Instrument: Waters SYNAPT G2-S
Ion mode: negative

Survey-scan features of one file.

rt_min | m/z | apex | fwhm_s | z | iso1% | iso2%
3.70 | 375.163 | 5.1e2 | 11 | - | - | -
3.70 | 103.004 | 4.5e2 | 10 | - | - | -
3.70 | 427.192 | 3.5e2 | 21 | - | - | -
3.71 | 636.170 | 2.9e3 | 5 | 1 | 32 | -
3.71 | 439.097 | 2.1e3 | 5 | - | - | -
3.71 | 553.036 | 1.8e3 | 4 | - | - | -
3.71 | 175.097 | 1.7e3 | 4 | - | - | -
3.71 | 485.103 | 1.2e3 | 5 | - | - | -
3.71 | 686.185 | 8.2e2 | 5 | - | - | -
3.71 | 218.049 | 7.0e2 | 8 | - | - | -
3.71 | 658.152 | 5.9e2 | 5 | - | - | -
3.71 | 297.169 | 5.0e2 | 7 | - | - | -
3.71 | 157.014 | 4.6e2 | 8 | - | - | -
3.71 | 135.045 | 3.5e2 | 5 | - | - | -
3.73 | 399.163 | 1.3e3 | 11 | - | - | -
3.73 | 267.122 | 7.0e2 | 9 | - | - | -
3.73 | 346.129 | 4.9e2 | 18 | - | - | -
3.73 | 241.106 | 4.6e2 | 5 | - | - | -
3.73 | 261.008 | 3.5e2 | 19 | - | - | -
3.73 | 299.149 | 3.3e2 | 8 | - | - | -
3.73 | 865.193 | 3.0e2 | 5 | - | - | -
3.75 | 644.169 | 4.1e3 | 3 | - | - | -
3.75 | 307.132 | 2.0e3 | 6 | - | - | -
3.75 | 622.187 | 1.9e3 | 4 | - | - | -
3.75 | 421.159 | 8.7e2 | 34 | - | - | -
3.75 | 359.133 | 7.6e2 | 5 | - | - | -
3.75 | 437.944 | 6.9e2 | 5 | - | - | -
3.75 | 439.158 | 4.5e2 | 5 | - | - | -
3.75 | 213.005 | 3.7e2 | 29 | - | - | -
3.75 | 402.156 | 3.1e2 | 15 | - | - | -
3.75 | 505.094 | 3.1e2 | 8 | - | - | -
3.76 | 477.101 | 1.0e3 | 5 | - | - | -
3.76 | 319.138 | 8.4e2 | 3 | - | - | -
3.76 | 443.189 | 7.6e2 | 4 | - | - | -
3.76 | 331.139 | 7.3e2 | 3 | - | - | -
3.76 | 493.171 | 6.8e2 | 4 | - | - | -
3.76 | 204.510 | 6.5e2 | 4 | - | - | -
3.76 | 323.058 | 4.8e2 | 16 | - | - | -
3.76 | 395.132 | 4.0e2 | 5 | - | - | -
3.76 | 223.100 | 3.9e2 | 6 | - | - | -
3.76 | 415.160 | 3.9e2 | 5 | - | - | -
3.76 | 322.013 | 3.7e2 | 37 | - | - | -
3.76 | 283.118 | 3.4e2 | 30 | - | - | -
3.76 | 475.083 | 3.2e2 | 8 | - | - | -
3.76 | 322.132 | 3.1e2 | 14 | - | - | -
3.76 | 445.202 | 3.0e2 | 12 | - | - | -
3.78 | 409.138 | 2.5e3 | 4 | - | - | -
3.78 | 303.990 | 2.4e3 | 6 | 1 | 30 | -
3.78 | 462.049 | 1.9e3 | 4 | - | - | -
3.78 | 658.172 | 1.8e3 | 6 | - | - | -
3.78 | 327.107 | 1.6e3 | 5 | - | - | -
3.78 | 551.067 | 1.5e3 | 4 | - | - | -
3.78 | 582.155 | 1.1e3 | 4 | - | - | -
3.78 | 339.988 | 9.8e2 | 4 | - | - | -
3.78 | 291.090 | 8.4e2 | 24 | - | - | -
3.78 | 131.050 | 7.8e2 | 4 | - | - | -
3.78 | 380.926 | 7.5e2 | 4 | - | - | -
3.78 | 311.148 | 7.2e2 | 5 | - | - | -
3.78 | 594.285 | 6.5e2 | 4 | - | - | -
3.78 | 879.211 | 6.4e2 | 4 | - | - | -
3.78 | 429.174 | 4.6e2 | 6 | - | - | -
3.78 | 464.062 | 4.4e2 | 4 | - | - | -
3.78 | 449.199 | 3.9e2 | 10 | - | - | -
3.78 | 625.133 | 3.5e2 | 11 | - | - | -
3.78 | 385.184 | 3.5e2 | 8 | - | - | -
3.78 | 313.165 | 3.2e2 | 7 | - | - | -
3.80 | 271.061 | 4.8e3 | 6 | 1 | 14 | -
3.80 | 383.169 | 2.6e3 | 4 | - | - | -
3.80 | 193.035 | 2.2e3 | 5 | - | - | -
3.80 | 567.037 | 2.1e3 | 5 | 1 | 26 | -
3.80 | 674.144 | 1.8e3 | 4 | - | - | -
3.80 | 895.183 | 1.0e3 | 7 | - | - | -
3.80 | 253.017 | 1.0e3 | 23 | - | - | -
3.80 | 469.072 | 7.6e2 | 4 | - | - | -
3.80 | 405.174 | 7.5e2 | 5 | - | - | -
3.80 | 509.165 | 6.2e2 | 3 | - | - | -
3.80 | 248.989 | 4.7e2 | 26 | - | - | -
3.80 | 363.074 | 4.5e2 | 19 | - | - | -
3.80 | 355.950 | 3.8e2 | 4 | - | - | -
3.82 | 379.210 | 4.0e3 | 4 | - | - | -
3.82 | 547.141 | 2.4e3 | 7 | - | - | -
3.82 | 253.119 | 1.9e3 | 4 | - | - | -
3.82 | 645.171 | 1.4e3 | 7 | - | - | -
3.82 | 272.058 | 9.3e2 | 6 | - | - | -
3.82 | 758.100 | 7.3e2 | 6 | - | - | -
3.82 | 645.108 | 6.8e2 | 5 | - | - | -
3.82 | 636.177 | 5.4e2 | 4 | - | - | -
3.82 | 555.041 | 4.2e2 | 10 | - | - | -
3.83 | 865.211 | 3.4e3 | 5 | 1 | 50 | -
3.83 | 425.142 | 6.8e2 | 5 | - | - | -
3.83 | 269.138 | 6.3e2 | 6 | - | - | -
3.83 | 303.136 | 4.9e2 | 7 | - | - | -
3.83 | 323.006 | 4.3e2 | 6 | - | - | -
3.83 | 568.997 | 3.8e2 | 6 | - | - | -
3.85 | 113.024 | 5.0e3 | 6 | 1 | 5 | -
3.85 | 241.086 | 3.1e3 | 5 | 1 | 20 | -
3.85 | 242.139 | 2.7e3 | 7 | 1 | 17 | -
3.85 | 873.194 | 1.7e3 | 5 | 1 | 42 | -
3.85 | 517.040 | 1.7e3 | 6 | - | - | -
3.85 | 807.337 | 1.7e3 | 5 | - | - | -
3.85 | 971.151 | 1.4e3 | 5 | 1 | 46 | 27
3.85 | 399.106 | 1.2e3 | 5 | - | - | -
3.85 | 355.116 | 1.1e3 | 5 | - | - | -
3.85 | 636.170 | 7.7e2 | 4 | - | - | -
3.85 | 121.029 | 7.6e2 | 6 | - | - | -
3.85 | 135.045 | 6.3e2 | 6 | - | - | -
3.85 | 447.153 | 6.1e2 | 5 | - | - | -
3.85 | 888.153 | 5.8e2 | 4 | - | - | -
3.85 | 993.142 | 5.4e2 | 9 | - | - | -
3.85 | 418.009 | 4.0e2 | 5 | - | - | -
3.88 | 851.231 | 4.6e3 | 5 | - | - | -
3.88 | 439.098 | 2.6e3 | 6 | 1 | 28 | 14
3.88 | 321.009 | 2.4e3 | 36 | - | - | -
3.88 | 553.037 | 2.3e3 | 7 | 1 | 28 | -
3.88 | 485.103 | 2.0e3 | 6 | - | - | -
3.88 | 977.169 | 1.0e3 | 5 | - | - | -
3.88 | 501.069 | 7.6e2 | 6 | - | - | -
3.88 | 650.995 | 7.5e2 | 6 | - | - | -
3.88 | 243.122 | 6.1e2 | 7 | - | - | -
3.90 | 531.077 | 3.9e3 | 5 | 1 | 22 | -
3.90 | 245.139 | 2.4e3 | 6 | - | - | -
3.90 | 447.126 | 2.4e3 | 3 | - | - | -
3.90 | 801.289 | 1.5e3 | 7 | 1 | 46 | -
3.90 | 303.215 | 9.2e2 | 4 | - | - | -
3.90 | 346.132 | 7.8e2 | 13 | - | - | -
3.90 | 672.980 | 5.0e2 | 7 | - | - | -
3.90 | 559.046 | 4.4e2 | 9 | - | - | -
3.90 | 526.229 | 3.9e2 | 9 | - | - | -
3.91 | 348.146 | 3.5e3 | 7 | 1 | 22 | -
3.91 | 186.113 | 3.5e3 | 4 | - | - | -
3.91 | 256.155 | 3.0e3 | 5 | - | - | -
3.91 | 387.200 | 2.1e3 | 4 | - | - | -
3.91 | 218.905 | 4.6e2 | 11 | - | - | -
3.91 | 536.175 | 3.5e2 | 6 | - | - | -
3.91 | 365.087 | 3.2e2 | 6 | - | - | -
3.93 | 401.179 | 4.0e3 | 6 | 1 | 20 | -
3.93 | 193.035 | 2.3e3 | 5 | - | - | -
3.93 | 374.086 | 1.5e3 | 4 | - | - | -
3.93 | 330.840 | 1.2e3 | 56 | - | - | -
3.93 | 294.136 | 1.1e3 | 11 | - | - | -
3.93 | 481.136 | 9.2e2 | 4 | - | - | -
3.93 | 403.194 | 9.0e2 | 10 | - | - | -
3.93 | 287.149 | 8.3e2 | 6 | - | - | -
3.93 | 359.131 | 6.5e2 | 7 | - | - | -
3.93 | 637.134 | 5.8e2 | 22 | - | - | -
3.93 | 449.141 | 4.1e2 | 5 | - | - | -
3.93 | 322.126 | 3.9e2 | 7 | - | - | -
3.93 | 226.031 | 3.8e2 | 18 | - | - | -
3.93 | 456.805 | 3.6e2 | 20 | - | - | -
3.93 | 197.081 | 3.2e2 | 8 | - | - | -
3.93 | 268.118 | 3.1e2 | 8 | - | - | -
3.95 | 285.181 | 2.7e3 | 4 | 1 | 15 | -
3.95 | 191.074 | 7.7e2 | 4 | - | - | -
3.95 | 232.875 | 5.4e2 | 7 | - | - | -
3.95 | 325.091 | 5.0e2 | 5 | - | - | -
3.95 | 491.080 | 4.1e2 | 6 | - | - | -
3.95 | 301.001 | 4.0e2 | 34 | - | - | -
3.95 | 315.100 | 2.9e2 | 18 | - | - | -
3.96 | 251.128 | 1.9e3 | 5 | 1 | 20 | -
3.96 | 347.133 | 1.4e3 | 5 | - | - | -
3.96 | 184.098 | 5.3e2 | 8 | - | - | -
3.96 | 271.025 | 3.6e2 | 5 | - | - | -
3.98 | 461.069 | 3.1e3 | 5 | - | - | -
3.98 | 282.134 | 2.7e3 | 4 | - | - | -
3.98 | 603.061 | 2.2e3 | 4 | - | - | -
3.98 | 411.076 | 1.2e3 | 4 | - | - | -
3.98 | 352.019 | 9.1e2 | 18 | - | - | -
3.98 | 199.097 | 8.6e2 | 6 | - | - | -
3.98 | 329.064 | 7.1e2 | 4 | - | - | -
3.98 | 559.035 | 7.0e2 | 5 | - | - | -
3.98 | 278.879 | 5.6e2 | 8 | - | - | -
4.00 | 503.115 | 2.9e3 | 4 | 1 | 34 | -
4.00 | 591.167 | 2.7e3 | 5 | 1 | 22 | -
4.00 | 457.112 | 1.1e3 | 4 | - | - | -
4.00 | 547.141 | 9.8e2 | 4 | - | - | -
4.00 | 418.206 | 8.6e2 | 6 | - | - | -
4.00 | 247.154 | 8.0e2 | 7 | - | - | -
4.00 | 689.132 | 7.6e2 | 4 | - | - | -
4.00 | 349.184 | 7.0e2 | 12 | - | - | -
4.00 | 270.137 | 5.8e2 | 6 | - | - | -
4.00 | 361.149 | 5.4e2 | 5 | - | - | -
4.00 | 336.856 | 5.2e2 | 11 | - | - | -
4.00 | 285.038 | 3.9e2 | 9 | - | - | -
4.00 | 283.156 | 3.2e2 | 8 | - | - | -
4.02 | 475.084 | 1.6e3 | 6 | - | - | -
4.02 | 593.181 | 1.1e3 | 5 | - | - | -
4.02 | 347.169 | 1.1e3 | 6 | - | - | -
4.02 | 316.120 | 4.3e2 | 9 | - | - | -
4.02 | 573.052 | 3.6e2 | 6 | - | - | -
4.02 | 463.082 | 3.4e2 | 18 | - | - | -
4.03 | 256.155 | 2.9e3 | 6 | - | - | -
4.03 | 593.186 | 6.5e2 | 7 | - | - | -
4.03 | 215.129 | 5.6e2 | 7 | - | - | -
4.03 | 431.096 | 3.7e2 | 4 | - | - | -
4.03 | 475.158 | 3.1e2 | 10 | - | - | -
4.03 | 232.883 | 3.0e2 | 28 | - | - | -
4.03 | 313.163 | 3.0e2 | 26 | - | - | -
4.06 | 351.016 | 4.4e3 | 19 | - | - | -
4.06 | 465.195 | 4.0e3 | 5 | 1 | 26 | -
4.06 | 373.148 | 1.6e3 | 7 | - | - | -
